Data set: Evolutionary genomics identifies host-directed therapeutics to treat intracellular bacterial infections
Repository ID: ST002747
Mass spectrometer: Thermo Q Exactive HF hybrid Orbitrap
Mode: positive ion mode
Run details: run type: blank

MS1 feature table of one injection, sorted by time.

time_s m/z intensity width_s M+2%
296 905.563 1.2e5 4 -
297 1129.949 4.1e5 3 -
297 1498.263 3.0e5 2 -
297 393.421 2.4e5 2 -
297 423.283 2.3e5 6 -
297 1066.337 2.1e5 3 -
297 228.232 2.0e5 4 -
297 325.248 2.0e5 4 -
297 415.211 1.7e5 4 -
297 290.269 1.6e5 5 -
297 897.607 1.5e5 4 -
297 362.193 1.4e5 4 -
297 226.217 1.4e5 17 -
297 672.526 1.3e5 6 -
297 415.316 1.1e5 4 -
297 412.254 9.0e4 17 -
297 250.141 8.4e4 4 -
297 507.489 3.0e5 3 -
297 755.555 2.5e5 4 -
297 358.368 2.5e5 5 -
297 1107.364 2.2e5 2 -
297 930.583 1.9e5 5 -
297 364.284 1.8e5 4 -
297 562.483 1.8e5 5 -
297 750.557 1.7e5 4 -
297 363.178 1.7e5 3 -
297 237.232 1.6e5 271 -
297 886.574 1.5e5 3 -
297 473.264 1.5e5 7 -
297 950.727 1.4e5 4 -
297 718.316 1.2e5 3 -
297 418.280 2.8e5 63 -
297 903.564 2.4e5 4 -
297 254.173 2.0e5 107 -
297 314.147 1.5e5 84 -
297 432.295 1.3e5 2 -
297 329.246 1.3e5 3 -
298 734.312 1.8e5 3 -
298 594.594 1.2e5 3 -
298 576.417 9.9e4 3 -
298 416.373 8.5e4 1 -
298 343.262 7.7e4 5 -
299 562.401 1.6e5 6 -
299 320.256 9.0e4 3 -
299 1251.838 8.5e4 2 -
299 494.566 2.4e5 5 -
299 739.376 2.2e5 3 -
299 780.402 1.7e5 3 -
300 744.331 1.1e5 3 -
300 529.471 6.9e4 7 -
300 761.580 7.0e4 4 -
301 739.598 4.2e5 4 -
301 285.131 1.4e5 6 -
301 1215.767 1.6e5 4 38
301 1231.742 7.4e4 4 -
303 271.145 9.3e4 17 -
303 716.300 2.5e5 3 -
303 788.357 8.7e4 3 -
303 325.201 7.5e4 13 -
303 252.997 6.7e4 17 -
303 782.572 1.0e5 9 -
303 752.371 7.9e4 3 -
304 711.345 4.0e5 3 10
304 783.402 1.8e5 4 -
304 837.449 8.2e4 3 -
304 741.392 1.3e5 3 -
304 293.196 7.5e4 17 -
304 646.258 1.5e5 5 -
304 1269.527 1.1e5 3 -
304 814.538 7.0e4 3 -
304 479.393 7.0e4 12 -
305 377.230 1.3e5 4 -
305 607.391 9.9e4 4 -
305 459.354 1.6e5 4 -
305 624.418 1.3e5 3 -
305 280.175 7.2e4 11 -
305 571.432 6.7e4 5 -
306 694.496 2.3e5 4 -
306 708.512 2.3e5 4 16
306 810.448 9.1e4 9 -
306 758.222 8.7e4 17 -
306 647.262 6.8e4 3 -
306 739.376 2.5e5 4 -
306 249.254 1.9e5 16 -
306 754.536 1.6e5 5 -
306 780.403 1.5e5 3 -
306 442.401 6.5e4 6 -
306 534.501 2.6e5 18 -
306 556.530 2.4e5 9 -
306 301.790 1.3e5 1 -
306 744.332 1.2e5 4 -
306 566.478 1.1e5 4 -
306 650.572 1.0e5 4 -
306 263.269 8.9e4 8 -
306 662.232 7.8e4 5 -
306 653.620 7.2e4 2 -
307 548.517 2.8e5 21 -
307 636.556 7.4e4 4 -
307 612.593 7.0e4 5 -
308 623.386 2.9e5 4 -
308 232.092 2.1e5 18 -
308 563.467 9.5e4 8 -
308 441.297 1.5e5 19 -
308 393.297 8.9e4 9 -
308 510.488 2.6e5 4 -
308 823.470 1.4e5 9 -
308 696.476 1.3e5 4 -
308 796.441 8.1e4 6 -
308 233.078 7.1e4 11 -
309 335.125 1.7e5 9 -
309 624.390 1.4e5 4 -
309 701.431 1.1e5 4 -
309 557.533 1.0e5 9 -
309 644.415 7.3e4 7 -
309 626.385 2.6e5 8 -
309 737.502 1.6e5 3 -
309 536.166 1.5e5 9 -
309 315.178 7.9e4 9 -
309 771.367 6.8e4 5 -
309 656.424 1.4e5 7 -
309 794.418 1.2e5 5 -
309 679.449 1.0e5 4 -
309 443.334 8.6e4 8 -
309 669.419 8.3e4 8 -
310 685.439 8.6e4 7 -
310 839.493 7.6e4 5 -
310 686.447 6.7e4 12 -
310 698.471 2.2e5 8 -
310 400.297 2.0e5 132 -
310 781.424 1.5e5 6 -
310 760.199 1.0e5 4 78
310 537.166 7.5e4 10 -
310 643.412 3.6e5 8 -
310 795.440 1.8e5 6 -
310 788.336 9.2e4 6 -
310 288.922 9.1e4 17 -
310 443.359 8.6e4 6 -
310 399.308 7.3e4 8 -
310 657.427 7.2e4 5 -
310 413.324 6.6e4 7 -
311 670.441 2.1e5 7 -
311 382.404 9.9e4 4 -
311 524.306 7.0e4 17 -
311 838.489 2.4e5 6 -
311 770.427 1.4e5 9 -
311 734.311 1.2e5 4 -
311 774.379 2.7e5 9 13
311 684.435 2.2e5 8 -
311 329.157 1.5e5 8 -
311 329.247 1.0e5 8 -
311 259.152 9.4e4 12 -
311 684.203 7.4e4 17 -
311 615.487 7.4e4 17 -
311 742.496 7.4e4 7 -
311 457.350 7.1e4 8 -
311 327.201 6.8e4 16 -
312 769.423 4.1e5 9 -
312 966.297 1.3e5 4 55
312 627.538 9.6e4 4 -
312 309.131 9.4e4 9 -
312 410.348 9.1e4 17 -
312 853.511 8.9e4 5 -
312 497.424 8.2e4 17 -
312 305.157 7.7e4 10 -
312 441.210 6.9e4 11 -
312 952.281 6.7e4 4 -
312 397.183 3.8e5 10 -
312 924.269 3.0e5 4 66
312 741.392 1.5e5 3 -
312 414.266 9.6e4 10 -
312 740.519 9.5e4 8 -
312 549.520 9.4e4 17 -
312 746.347 9.1e4 3 -
312 378.300 8.4e4 17 -
312 462.391 2.0e5 4 -
312 690.506 1.5e5 7 -
312 337.235 1.4e5 9 -
312 716.300 1.3e5 5 -
312 356.291 6.7e4 17 -
313 626.535 2.6e5 4 -
313 621.579 2.3e5 4 -
313 239.225 2.1e5 8 -
313 965.297 1.2e5 4 -
313 951.280 8.5e4 4 -
313 645.495 8.4e4 3 -
313 243.942 1.0e5 17 -
313 398.187 7.1e4 7 -
313 681.484 6.6e4 3 -
313 718.316 2.4e5 3 -
313 225.209 1.5e5 9 -
313 790.373 1.2e5 3 -
313 457.436 9.8e4 4 -
313 665.339 8.1e4 3 -
313 713.360 7.0e4 3 -
314 531.486 3.2e5 4 -
314 608.420 2.1e5 3 -
314 644.492 2.0e5 5 -
314 332.290 2.0e5 10 -
314 624.417 1.9e5 3 -
314 744.330 1.8e5 3 -
314 659.528 1.7e5 3 -
314 261.131 1.5e5 17 -
314 629.373 1.0e5 3 -
314 440.409 8.9e4 4 -
314 359.240 8.5e4 7 -
314 665.444 1.2e5 3 -
314 1080.352 8.1e4 3 -
314 1085.305 7.8e4 2 -
315 607.391 2.1e5 3 -
315 631.496 1.1e5 3 -
315 785.588 8.6e4 4 -
315 481.284 7.2e4 17 -
315 751.562 6.8e4 17 -
315 567.557 3.7e5 3 -
315 739.376 2.9e5 3 -
315 538.556 1.6e5 2 -
315 282.279 8.5e4 2 -
315 416.373 6.7e4 2 -
315 611.627 1.9e5 4 -
316 480.280 3.8e5 44 -
316 640.587 3.7e5 3 -
316 834.554 3.1e5 2 -
320 274.274 3.6e5 2 -
321 459.354 3.0e5 3 -
321 230.175 2.5e5 39 -
321 325.248 9.8e4 38 -
322 388.254 2.0e5 38 -
322 597.612 8.0e4 2 -
322 762.342 6.9e4 2 -
322 747.350 6.8e4 1 -
322 690.505 9.1e4 12 -
322 531.486 1.1e5 4 -
322 686.554 8.4e4 10 -
323 555.546 1.6e5 4 -
323 652.580 9.5e4 8 -
323 622.522 7.1e4 5 -
323 512.478 7.0e4 2 -
323 454.425 2.8e5 4 -
323 731.480 8.2e4 12 -
323 744.493 1.4e5 13 -
323 476.407 1.3e5 4 -
323 398.187 7.6e4 22 -
324 471.452 1.5e5 4 -
324 636.556 1.0e5 6 -
324 585.449 2.7e5 9 -
324 502.422 7.1e4 24 -
324 739.376 2.2e5 4 -
324 606.526 1.7e5 4 52
324 619.521 1.2e5 4 -
324 632.540 8.1e4 4 -
325 633.537 3.6e5 4 -
325 744.331 2.1e5 4 -
325 620.544 1.6e5 4 -
325 612.444 1.2e5 3 -
325 563.467 1.2e5 7 -
325 662.589 8.9e4 3 -
325 396.420 7.1e4 5 -
325 596.469 4.0e5 4 -
325 586.437 2.0e5 3 -
325 676.605 1.4e5 4 -
325 582.500 9.0e4 7 -
325 780.402 7.3e4 4 -
325 591.514 3.0e5 5 -
325 687.559 1.9e5 4 -
325 673.544 1.9e5 4 -
325 740.379 9.8e4 4 -
325 823.470 6.7e4 4 -
326 768.590 6.7e4 4 -
326 587.441 7.3e4 4 -
326 808.434 7.8e4 4 -
327 796.263 2.3e5 4 -
327 301.790 1.1e5 3 -
327 767.407 1.2e5 12 -
327 772.363 8.3e4 5 -
328 570.546 1.6e5 5 -
328 841.511 9.4e4 4 -
328 813.489 6.5e4 5 -
328 719.578 1.2e5 5 -
328 823.516 8.0e4 5 -
328 767.628 8.6e4 5 -
328 571.550 6.6e4 6 -
329 718.575 2.8e5 5 -
329 710.560 2.4e5 4 -
329 840.508 2.0e5 5 -
329 732.543 1.0e5 6 -
329 818.527 6.8e4 4 -
329 735.555 1.2e5 4 -
329 781.643 9.9e4 5 -
329 907.527 6.6e4 3 -
330 469.393 7.5e4 35 -
330 479.392 7.6e4 35 -
331 468.441 2.3e5 4 -
331 569.562 1.3e5 4 -
331 413.266 2.6e5 23 -
331 555.546 1.5e5 4 -
331 744.590 9.6e4 6 -
331 724.528 6.8e4 4 -
332 332.290 1.8e5 16 -
332 414.266 1.0e5 23 -
332 241.222 7.4e4 21 -
332 573.592 1.1e5 4 -
333 329.157 1.5e5 22 -
333 780.635 9.1e4 6 -
333 734.570 4.1e5 4 -
333 440.446 1.9e5 4 -
333 606.567 7.3e4 6 -
333 354.160 1.1e5 21 -
334 1235.844 2.0e5 3 -
334 329.247 1.0e5 22 -
334 1250.881 6.8e4 4 -
334 1222.845 1.0e5 4 -
334 1237.853 9.0e4 3 -
334 1217.752 2.3e5 4 -
334 1278.911 1.6e5 4 46
334 735.573 1.6e5 4 -
335 1236.848 1.8e5 3 -
335 1264.896 1.2e5 4 48
335 1208.834 6.8e4 4 -
335 746.347 1.2e5 4 -
335 1223.851 8.8e4 3 -
336 523.520 7.0e4 6 -
336 1192.802 7.1e4 4 -
336 757.387 6.8e4 4 -
336 772.363 8.9e4 3 -
337 492.441 1.0e5 4 -
337 762.343 9.6e4 3 -
337 808.434 8.5e4 3 -
337 498.400 7.9e4 6 -
337 513.371 1.6e5 4 -
337 497.397 1.3e5 4 -
337 562.402 9.7e4 6 -
337 767.407 1.7e5 4 -
338 782.567 2.9e5 5 -
338 867.544 9.8e4 5 -
339 228.069 9.6e4 37 -
339 763.594 7.5e4 4 -
339 301.789 8.7e4 6 -
339 335.125 1.5e5 22 -
340 811.433 1.1e5 4 -
340 359.240 7.3e4 6 -
340 397.183 3.4e5 22 -
340 816.389 7.6e4 3 -
340 443.334 7.0e4 14 -
341 788.608 1.1e5 6 -
342 567.438 2.2e5 5 -
342 808.583 8.5e4 6 -
342 739.376 3.5e5 4 -
342 744.331 2.5e5 4 -
342 632.562 2.1e5 5 -
342 520.436 1.0e5 36 -
342 646.577 1.9e5 4 -
343 603.510 1.4e5 5 -
343 740.379 1.3e5 4 -
343 769.424 1.0e5 3 -
343 780.401 7.7e4 4 -
343 605.525 1.2e5 5 -
343 634.577 1.1e5 5 -
343 1041.315 7.1e4 5 -
343 315.253 2.2e5 39 -
343 517.461 9.8e4 4 -
343 648.592 9.2e4 5 -
344 564.498 1.3e5 6 -
344 1039.315 9.5e4 4 -
344 263.269 9.1e4 18 -
344 309.227 7.0e4 27 -
344 998.289 2.1e5 4 85
344 547.472 2.1e5 5 -
344 569.454 1.8e5 5 -
344 406.329 7.6e4 14 -
344 399.347 6.5e4 34 -
344 674.290 3.7e5 4 -
345 767.407 2.9e5 4 -
345 1325.590 2.2e5 4 28
345 799.398 9.5e4 3 -
345 1025.299 8.9e4 4 73
345 419.283 7.3e4 8 -
345 459.354 2.5e5 4 -
345 690.263 2.0e5 4 -
345 473.265 1.7e5 7 -
345 423.283 1.6e5 4 -
345 377.230 1.6e5 6 -
345 772.363 1.5e5 4 -
345 808.434 1.3e5 3 -
345 851.502 9.6e4 11 -
345 352.246 9.5e4 5 -
345 1040.316 7.6e4 4 -
345 1042.313 6.8e4 3 -
346 393.231 3.2e5 39 -
346 394.353 1.7e5 38 -
346 601.422 1.3e5 4 -
346 334.199 1.0e5 6 -
346 293.196 9.9e4 13 -
346 442.400 8.6e4 4 -
346 512.504 8.0e4 8 -
346 576.417 6.8e4 10 -
346 610.184 2.2e5 6 -
346 511.376 1.8e5 4 -
346 612.182 1.2e5 5 -
346 822.449 1.2e5 5 -
346 607.505 1.1e5 5 -
